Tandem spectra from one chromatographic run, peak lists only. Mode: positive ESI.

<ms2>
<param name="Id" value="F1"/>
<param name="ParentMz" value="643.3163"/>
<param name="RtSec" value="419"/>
<mz>512.517 411.207 260.168 284.266 311.317 413.278 375.183 335.254 640.315 255.226 283.263 500.568 249.153 452.157 561.393 250.160 312.218</mz>
<intensity>100.0 96.8 93.6 93.6 93.6 93.6 87.1 83.9 83.9 80.7 77.4 77.4 74.2 70.9 70.9 61.3 61.3</intensity>
</ms2>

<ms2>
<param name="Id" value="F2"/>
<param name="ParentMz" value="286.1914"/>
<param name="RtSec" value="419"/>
<mz>186.056 188.075 175.062 174.054 189.075 176.064 160.076 146.064 162.056 147.065 158.060 200.060 202.084 184.074 187.064 198.096 135.080 159.067 104.048 230.123 173.079 172.075 216.983 284.335 131.073 134.060 199.105 264.857 183.073 185.088 261.146 214.938</mz>
<intensity>100.0 51.1 42.0 34.9 24.5 20.0 17.9 17.0 16.5 15.9 15.9 14.6 13.7 12.6 12.6 10.7 9.6 9.6 9.1 8.2 8.0 7.4 7.4 7.4 7.1 7.1 5.5 5.5 5.2 5.2 5.2 3.6</intensity>
</ms2>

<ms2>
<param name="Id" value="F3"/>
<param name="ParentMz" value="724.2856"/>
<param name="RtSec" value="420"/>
<mz>683.235 685.232 684.234 667.200 686.242 685.441 415.112 433.129 669.206 627.163 381.060 359.050 435.121 406.117 226.953 549.208 416.115 319.149 312.747 333.070 335.030 377.065 687.235 185.140 315.029 629.161 317.307 629.287 151.140 343.018 352.044 404.103 499.057</mz>
<intensity>100.0 39.6 22.5 12.1 10.4 8.9 8.3 8.2 7.3 5.5 4.4 3.8 3.3 3.3 3.2 3.0 2.9 2.8 2.8 2.8 2.6 2.6 2.4 2.3 2.3 2.3 2.2 2.2 2.1 2.1 2.1 2.1 2.1</intensity>
</ms2>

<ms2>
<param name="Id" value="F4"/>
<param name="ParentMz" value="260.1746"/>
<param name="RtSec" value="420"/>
<mz>175.065 188.070 147.064 176.064 104.048 243.163 93.056 133.044 186.081 170.057 258.151 146.056 211.089 148.076 201.107 119.087 177.068 202.093 228.136 258.301 172.070</mz>
<intensity>100.0 50.7 36.1 26.6 22.3 17.9 14.6 13.5 13.5 12.8 12.4 12.0 11.7 11.3 9.1 8.8 8.0 8.0 7.7 7.7 5.8</intensity>
</ms2>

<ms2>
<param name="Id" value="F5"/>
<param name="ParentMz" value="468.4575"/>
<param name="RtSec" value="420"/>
<mz>368.355 311.294 328.319 172.116 419.182 369.362 446.321 421.154 102.092 386.226 427.343 368.203 370.346 394.361 103.095 425.272 310.314 311.188</mz>
<intensity>100.0 90.9 31.9 12.7 9.3 8.8 8.1 7.8 7.6 7.1 6.6 5.9 5.9 5.4 5.1 5.1 4.9 4.9</intensity>
</ms2>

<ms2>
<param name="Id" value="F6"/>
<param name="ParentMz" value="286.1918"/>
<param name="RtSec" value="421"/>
<mz>175.063 186.057 188.068 146.059 200.068 201.080 174.053 197.077 189.077 158.053 202.084 230.874 104.044 135.065 187.055 144.046 184.074 170.864 159.076 162.054 172.066 176.070 199.058 147.065 284.158 129.059 226.118 240.130 160.035 214.086</mz>
<intensity>100.0 75.3 37.2 15.1 15.1 12.8 11.9 10.7 10.2 10.0 10.0 7.9 7.7 7.7 7.4 7.2 7.2 7.0 6.7 6.7 6.7 6.7 6.7 6.5 6.0 5.6 5.6 5.6 5.3 3.0</intensity>
</ms2>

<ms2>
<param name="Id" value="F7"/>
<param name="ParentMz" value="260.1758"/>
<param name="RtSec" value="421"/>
<mz>175.063 147.067 188.073 146.059 176.067 186.053 185.113 105.032 159.067 144.047 172.074 174.056 190.080 226.108 258.133 158.058 104.048 189.071 149.920 184.992</mz>
<intensity>100.0 35.2 29.0 23.8 21.0 20.3 14.8 13.1 11.4 11.0 11.0 10.3 10.3 9.6 9.3 8.6 7.9 7.9 6.5 6.5</intensity>
</ms2>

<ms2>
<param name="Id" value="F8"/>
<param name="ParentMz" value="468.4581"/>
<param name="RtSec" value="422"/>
<mz>368.352 311.292 369.353 328.322 329.310 412.370 312.307 408.308 149.132 84.079 168.101 393.310 178.130 95.083 163.114 213.136 425.284 430.307 85.064 286.192 194.162 285.029 461.200 172.116 116.056 466.532 465.310 368.167</mz>
<intensity>100.0 63.8 27.9 13.9 12.9 12.7 9.5 8.7 7.7 7.3 6.3 6.3 5.5 5.3 5.1 4.8 4.8 4.8 4.6 4.6 4.4 4.4 4.2 4.0 3.8 3.6 3.4 3.2</intensity>
</ms2>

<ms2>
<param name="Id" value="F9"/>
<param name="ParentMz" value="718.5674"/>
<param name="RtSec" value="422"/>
<mz>577.516 578.524 313.271 247.242 265.249 97.101 579.529 308.299 109.098 205.194 282.278 551.349 450.409 239.230 135.117 95.083 454.272 318.238 339.298 149.117 221.218 283.310 331.936 338.353 250.190 276.157 562.570 164.002 486.295 380.298 579.262 232.138 419.259 260.168 393.272 284.308</mz>
<intensity>100.0 39.7 13.8 12.5 9.1 8.9 8.0 7.3 6.9 6.9 6.9 6.3 6.1 5.8 5.6 5.4 5.2 5.0 5.0 4.8 4.8 4.8 4.8 4.8 4.7 4.7 4.5 4.3 4.3 4.1 4.1 3.9 3.9 3.7 3.7 3.5</intensity>
</ms2>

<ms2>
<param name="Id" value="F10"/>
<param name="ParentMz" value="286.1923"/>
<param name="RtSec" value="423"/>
<mz>175.061 186.054 146.062 202.086 174.057 188.069 214.084 133.050 162.051 213.205 200.071 147.069 176.063 159.065 240.150 187.063 130.068 132.045 148.068 201.070 240.239 216.100 172.082 184.082 131.073 261.052 284.182</mz>
<intensity>100.0 98.0 37.1 26.9 16.9 16.4 15.6 13.8 12.0 11.3 11.1 10.4 10.4 8.9 8.4 7.3 6.7 6.0 5.3 5.3 5.3 5.1 4.9 4.9 4.2 4.2 3.6</intensity>
</ms2>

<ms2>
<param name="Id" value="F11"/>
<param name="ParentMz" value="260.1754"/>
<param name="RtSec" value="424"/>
<mz>175.060 146.061 188.067 147.063 186.056 176.065 172.072 258.183 148.068 130.060 144.077 177.085 159.073 202.093 160.075 187.056 200.113 162.063</mz>
<intensity>100.0 43.3 30.4 19.6 18.9 16.7 14.8 13.0 12.2 10.4 10.4 10.4 10.0 9.6 8.9 8.9 7.8 7.0</intensity>
</ms2>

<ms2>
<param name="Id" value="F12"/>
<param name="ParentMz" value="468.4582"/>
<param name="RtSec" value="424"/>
<mz>368.351 311.292 172.115 369.356 328.320 312.315 313.291 370.352 427.319 81.067 310.311 315.209 203.145 232.128 299.201 239.124 466.306 102.094 286.041 330.219 394.347 420.316 329.316 465.347 409.277 412.378</mz>
<intensity>100.0 62.0 33.9 20.6 20.4 7.4 6.2 5.9 5.9 4.7 4.7 4.7 4.6 4.3 4.0 3.8 3.6 3.5 3.3 3.3 3.3 3.2 3.0 2.7 2.5 2.2</intensity>
</ms2>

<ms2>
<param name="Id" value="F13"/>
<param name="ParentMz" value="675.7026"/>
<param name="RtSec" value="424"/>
<mz>338.343 321.314 303.304 339.344 322.324 340.346 226.217 282.278 97.099 135.117 304.308 195.175 251.232 209.192 107.085 163.146 212.203 149.135 83.084 121.105 240.229 198.182 139.155 142.124 265.253 109.106 254.255 128.105 261.248 207.208 286.174</mz>
<intensity>100.0 28.9 20.7 15.4 5.4 5.2 5.1 5.1 4.8 4.8 4.3 3.9 3.9 3.7 3.7 3.5 3.4 3.4 3.3 3.0 3.0 2.7 2.5 2.5 2.5 2.4 2.4 2.3 2.3 2.0 2.0</intensity>
</ms2>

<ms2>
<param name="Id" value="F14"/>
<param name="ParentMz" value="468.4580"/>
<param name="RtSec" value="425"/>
<mz>311.291 368.351 369.354 312.305 172.116 370.357 328.322 116.054 286.041 353.227 412.378 102.091 425.336 450.428 284.201 252.200 296.330 123.112 313.299 409.340 97.070 274.147 329.312 414.378 453.294 390.092 233.159 298.341 99.115 466.445 295.234 273.198 424.364 427.297</mz>
<intensity>100.0 64.7 24.5 16.3 14.5 12.3 10.5 9.5 9.0 6.7 5.9 5.7 5.4 5.2 5.1 4.9 4.7 4.4 4.4 4.4 4.2 4.2 4.2 4.2 4.2 4.1 3.9 3.9 3.6 3.6 3.4 3.3 3.3 2.9</intensity>
</ms2>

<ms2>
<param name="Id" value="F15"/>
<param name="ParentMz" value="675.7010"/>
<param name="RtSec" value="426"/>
<mz>338.339 321.314 339.342 303.301 163.146 125.093 109.101 184.178 156.135 198.179 283.277 226.218 111.118 219.213 142.118 454.476 83.088 95.083 390.080 288.190 167.160 213.196 370.112 97.090 228.154 254.249 269.262 114.090 239.242 279.300 247.244 264.265 84.085 99.070 350.812 129.117</mz>
<intensity>100.0 44.9 29.3 14.0 12.0 11.6 10.9 10.6 9.9 9.9 9.7 9.5 9.2 8.8 8.0 6.8 6.4 6.2 6.2 6.1 5.9 5.9 5.9 5.7 5.7 5.7 5.5 5.4 5.0 5.0 4.9 4.9 4.7 4.7 4.7 4.5</intensity>
</ms2>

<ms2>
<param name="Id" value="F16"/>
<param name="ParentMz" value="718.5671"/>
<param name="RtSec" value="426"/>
<mz>577.518 578.520 265.257 85.099 339.292 288.197 579.529 385.243 249.877 94.066 97.101 109.101 249.243 311.260 95.089 550.466 167.110 282.291 580.526 295.256 575.494 545.229 290.022 308.295 81.073 314.266 393.284 350.370 552.486 577.146 149.132 239.238 240.249 419.284 280.271 386.350</mz>
<intensity>100.0 56.5 19.5 17.6 16.1 14.6 14.3 14.0 11.5 9.7 9.7 9.7 9.7 9.4 8.8 8.5 8.2 8.2 8.2 7.9 7.9 7.6 7.3 7.3 7.0 7.0 7.0 6.7 6.7 6.7 6.1 6.1 6.1 6.1 5.8 5.8</intensity>
</ms2>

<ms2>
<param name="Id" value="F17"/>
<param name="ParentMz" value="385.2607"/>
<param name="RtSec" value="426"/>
<mz>273.121 160.995 102.011 274.125 275.113 231.098 118.971 232.106 162.991 161.993</mz>
<intensity>100.0 72.9 19.1 17.1 7.1 4.6 4.1 3.2 2.8 2.4</intensity>
</ms2>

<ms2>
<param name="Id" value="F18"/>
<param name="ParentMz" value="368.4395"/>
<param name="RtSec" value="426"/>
<mz>220.214 315.310 167.993 347.168</mz>
<intensity>100.0 58.7 47.8 47.8</intensity>
</ms2>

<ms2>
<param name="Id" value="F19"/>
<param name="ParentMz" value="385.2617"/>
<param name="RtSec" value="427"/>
<mz>273.121 160.995 102.012 274.123 118.973 275.116 162.991</mz>
<intensity>100.0 61.7 24.7 15.5 10.0 6.8 5.7</intensity>
</ms2>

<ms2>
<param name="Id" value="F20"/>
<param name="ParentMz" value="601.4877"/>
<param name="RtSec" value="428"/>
<mz>260.160 288.190 241.159 598.877 157.082 347.287 300.183 286.208 561.411 534.478 312.194 414.210 598.602 316.081 326.178 449.272 527.399 84.091 285.104 499.298 580.228 282.259 261.163</mz>
<intensity>100.0 63.5 39.8 36.6 32.3 32.3 31.2 29.0 26.9 25.8 24.7 24.7 24.7 23.7 23.7 22.6 22.6 21.5 21.5 21.5 21.5 20.4 19.4</intensity>
</ms2>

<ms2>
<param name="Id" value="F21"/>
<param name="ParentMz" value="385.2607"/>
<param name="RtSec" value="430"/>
<mz>273.120 160.996 102.011 274.121 275.117 118.974 162.990 161.995 231.096 84.986</mz>
<intensity>100.0 69.7 39.9 12.7 9.4 8.3 6.8 5.4 3.0 2.2</intensity>
</ms2>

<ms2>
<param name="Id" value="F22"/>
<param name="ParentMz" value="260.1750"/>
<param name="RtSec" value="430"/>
<mz>175.063 147.068 188.070 258.151 176.068 159.066 158.063 146.070 131.073 186.059 92.062 212.136 252.311 130.060 177.076 177.144 186.146 181.085</mz>
<intensity>100.0 35.6 35.3 17.8 14.0 11.3 11.0 10.6 9.9 9.9 9.2 9.2 8.6 8.2 7.9 7.9 6.8 6.5</intensity>
</ms2>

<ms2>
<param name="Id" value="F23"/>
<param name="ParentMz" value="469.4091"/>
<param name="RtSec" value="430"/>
<mz>368.347 311.295 369.355 328.326 172.116 312.297 116.052 123.111 370.332 429.315 466.517 313.290 425.349 394.359 307.247 106.086 467.435 102.094 159.125 283.191 467.267 81.072</mz>
<intensity>100.0 65.2 45.4 25.0 17.9 17.4 14.9 11.4 9.8 9.2 7.6 7.1 7.1 6.5 6.2 6.0 6.0 5.7 5.7 5.7 5.2 4.1</intensity>
</ms2>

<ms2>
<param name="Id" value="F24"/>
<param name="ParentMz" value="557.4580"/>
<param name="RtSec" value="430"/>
<mz>289.186 461.364 193.124 271.274 187.139 301.255 271.179 421.153 433.326 288.190 253.213 283.266 266.112 341.302 554.255 311.305 477.451 513.404 473.355</mz>
<intensity>100.0 91.6 80.5 80.5 75.0 75.0 72.2 72.2 72.2 69.4 63.9 61.1 58.3 58.3 58.3 55.5 52.7 47.2 38.9</intensity>
</ms2>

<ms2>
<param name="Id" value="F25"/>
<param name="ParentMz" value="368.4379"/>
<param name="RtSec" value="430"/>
<mz>210.126 311.148 326.327 351.277</mz>
<intensity>100.0 90.7 51.2 51.2</intensity>
</ms2>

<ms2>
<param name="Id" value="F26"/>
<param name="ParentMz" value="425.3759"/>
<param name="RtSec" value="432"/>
<mz>423.329 391.265 230.239 304.306 232.216 308.008 407.309 202.138 240.239 341.138 287.229 412.190</mz>
<intensity>100.0 22.5 20.8 19.7 19.1 17.9 15.0 13.9 13.3 13.3 12.1 11.0</intensity>
</ms2>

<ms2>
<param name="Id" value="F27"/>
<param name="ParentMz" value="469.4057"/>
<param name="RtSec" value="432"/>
<mz>368.351 311.293 172.117 116.053 312.292 369.357 110.102 330.324 466.362 103.088 413.368 289.838 128.134 394.360 341.233 426.297 218.073 84.079 268.030 467.394 284.008 427.298 314.079 467.128</mz>
<intensity>100.0 97.8 70.2 39.9 34.3 29.2 22.5 20.2 20.2 18.0 18.0 16.9 16.3 16.3 15.2 14.0 12.9 12.4 12.4 12.4 11.2 11.2 10.7 9.0</intensity>
</ms2>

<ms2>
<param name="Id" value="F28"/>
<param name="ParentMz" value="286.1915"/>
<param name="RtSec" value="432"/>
<mz>186.056 175.062 147.067 187.052 188.069 200.070 176.067 184.074 201.076 162.059 189.074 202.089 230.113 146.064 172.071 104.048 174.054 133.058 212.025 284.325 228.145 132.082 197.087 163.049 185.089 183.072 147.983 159.069 160.057 170.107 261.166 128.062 198.099 154.077 216.110 214.082</mz>
<intensity>100.0 99.0 43.7 29.8 29.8 29.2 17.2 16.9 16.6 13.1 12.9 12.3 12.3 12.1 12.1 11.5 11.5 9.7 9.7 9.7 8.8 8.6 8.6 8.0 8.0 7.0 6.7 6.7 6.7 6.7 6.4 5.9 5.9 5.6 5.6 5.1</intensity>
</ms2>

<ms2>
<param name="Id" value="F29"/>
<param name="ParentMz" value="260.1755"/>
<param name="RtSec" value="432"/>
<mz>175.062 147.068 172.075 188.072 186.055 184.074 232.110 121.042 202.084 146.062 214.128 129.060 246.174 128.048 213.066 162.049 163.065 170.065 171.114 176.073 134.910 133.051 215.099 258.167</mz>
<intensity>100.0 38.1 33.4 22.2 17.2 13.9 12.6 11.9 10.3 9.9 9.9 9.3 9.3 8.9 8.6 8.3 7.6 7.3 7.3 7.3 7.0 6.6 6.6 6.3</intensity>
</ms2>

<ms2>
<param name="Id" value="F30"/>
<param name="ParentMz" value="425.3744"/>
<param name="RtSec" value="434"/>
<mz>423.326 407.290 391.244 349.215 258.127 409.316</mz>
<intensity>100.0 18.9 3.0 2.8 2.6 2.0</intensity>
</ms2>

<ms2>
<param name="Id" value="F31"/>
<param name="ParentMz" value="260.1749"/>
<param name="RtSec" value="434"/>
<mz>175.063 176.068 147.066 146.061 159.071 188.075 158.058 215.128 153.998 189.098 130.064 177.069 186.060 173.088 202.084 258.127</mz>
<intensity>100.0 28.0 23.3 22.9 18.6 17.9 11.5 11.1 9.7 9.3 8.6 8.6 8.6 7.5 6.8 6.8</intensity>
</ms2>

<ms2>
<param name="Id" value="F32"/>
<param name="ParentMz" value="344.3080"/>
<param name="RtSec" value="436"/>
<mz>328.268 329.270 341.386 314.249 341.198 134.097 147.069 330.255 186.051 244.165 321.122 175.073 288.254 342.283 334.042 188.135</mz>
<intensity>100.0 25.0 21.0 17.9 11.8 10.8 9.5 9.1 8.1 8.1 7.8 7.4 7.4 7.4 7.1 6.4</intensity>
</ms2>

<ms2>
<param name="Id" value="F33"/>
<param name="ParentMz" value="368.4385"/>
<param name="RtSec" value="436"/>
<mz>308.322 135.103 83.077 271.159 175.056 284.293</mz>
<intensity>100.0 93.1 89.7 89.7 82.7 79.3</intensity>
</ms2>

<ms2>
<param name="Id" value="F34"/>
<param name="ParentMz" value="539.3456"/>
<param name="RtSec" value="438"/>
<mz>497.278 498.284 441.222 442.228 515.293 118.087 309.118 537.239 443.310 256.134 369.232 497.948 537.369 284.191 385.138 173.147 497.507 507.394 107.087 499.303</mz>
<intensity>100.0 27.6 18.1 13.6 4.8 4.4 4.4 4.4 4.1 3.9 3.9 3.9 3.8 3.6 3.6 3.3 3.3 3.3 3.1 2.6</intensity>
</ms2>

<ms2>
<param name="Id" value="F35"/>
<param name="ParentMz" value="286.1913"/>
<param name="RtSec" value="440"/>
<mz>186.056 175.061 201.080 146.066 187.059 215.100 159.061 148.068 176.072 184.066 162.058 188.064 273.210 268.166 284.287 172.075 202.093 180.084</mz>
<intensity>100.0 47.7 29.2 22.0 16.7 13.3 12.9 12.5 12.1 12.1 11.0 11.0 10.6 10.2 9.9 9.5 9.5 8.0</intensity>
</ms2>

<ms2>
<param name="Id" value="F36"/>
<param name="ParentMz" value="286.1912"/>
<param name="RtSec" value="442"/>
<mz>186.053 175.062 146.059 189.076 215.998 226.128 160.108 188.074 185.113 188.179 202.093</mz>
<intensity>100.0 56.2 47.2 16.9 15.2 12.9 12.4 11.8 11.2 10.7 10.7</intensity>
</ms2>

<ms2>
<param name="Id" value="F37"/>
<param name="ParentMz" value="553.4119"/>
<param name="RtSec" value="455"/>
<mz>313.179 551.633 314.177 315.177 550.613 287.174 551.344 312.172 299.344 264.199 230.161 466.443 263.186</mz>
<intensity>100.0 12.2 11.0 10.0 7.5 6.0 5.3 5.2 4.2 4.0 3.3 3.3 2.7</intensity>
</ms2>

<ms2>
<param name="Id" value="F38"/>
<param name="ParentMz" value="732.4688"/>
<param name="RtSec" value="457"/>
<mz>526.265 258.147 527.270 676.378 191.138 426.184 159.064 508.268 677.369 370.126 184.077 216.137 338.119 651.227 625.796 197.076 452.196 620.288 172.073 371.113 471.198 509.445 470.198 175.063 404.197 459.270 233.070 328.205 307.112 238.040 403.194 529.271 211.097 199.122 526.445 240.139</mz>
<intensity>100.0 55.2 37.8 21.7 20.0 13.0 12.6 12.0 12.0 11.3 10.0 9.8 8.9 8.9 8.7 8.5 8.0 7.6 7.4 7.4 7.4 7.4 7.2 6.5 6.5 6.5 6.3 6.3 6.1 5.9 5.9 5.9 5.7 5.4 5.4 4.8</intensity>
</ms2>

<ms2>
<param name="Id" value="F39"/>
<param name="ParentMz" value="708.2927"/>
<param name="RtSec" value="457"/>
<mz>667.236 669.231 668.238 651.206 383.082 417.122 433.121 653.190 299.022 317.037 435.118 652.214 670.243 415.113 671.223 668.725 279.114 687.242 301.032 321.148 316.057 333.044 461.061 335.017 385.094 219.089 216.953 272.208 595.112 300.016 314.190 466.208 613.186 401.080 422.998 318.040</mz>
<intensity>100.0 42.6 26.3 23.9 14.4 10.5 10.2 9.8 9.1 8.5 8.2 8.2 6.9 6.8 6.6 6.2 5.7 5.7 5.4 5.1 5.0 4.6 4.4 3.8 3.8 3.5 3.3 3.3 3.2 3.0 3.0 3.0 3.0 2.9 2.9 2.8</intensity>
</ms2>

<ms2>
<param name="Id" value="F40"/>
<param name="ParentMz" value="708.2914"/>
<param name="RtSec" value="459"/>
<mz>667.226 669.224 668.234 383.086 299.027 651.195 670.223 317.039 335.057 465.064 333.043 362.061 415.111 671.196 611.167 637.162 670.340 595.129 686.260 301.013 361.067 417.119 279.102 436.128 687.250 416.091 652.197 321.165 423.010 574.207 613.184 400.080 477.157 479.075 356.094 410.098</mz>
<intensity>100.0 43.6 36.5 14.4 12.4 12.2 11.9 11.4 9.3 9.3 8.6 7.8 7.8 7.3 6.4 6.4 6.2 6.0 6.0 5.9 5.7 5.7 5.5 5.5 5.5 5.2 5.2 4.9 4.7 4.7 4.7 4.6 4.6 4.6 4.4 4.4</intensity>
</ms2>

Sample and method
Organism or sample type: Pseudomonas aeruginosa
Instrument: microTOF LC
This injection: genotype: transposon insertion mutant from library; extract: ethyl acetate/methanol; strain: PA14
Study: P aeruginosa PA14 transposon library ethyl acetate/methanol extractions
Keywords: proteomics
Repository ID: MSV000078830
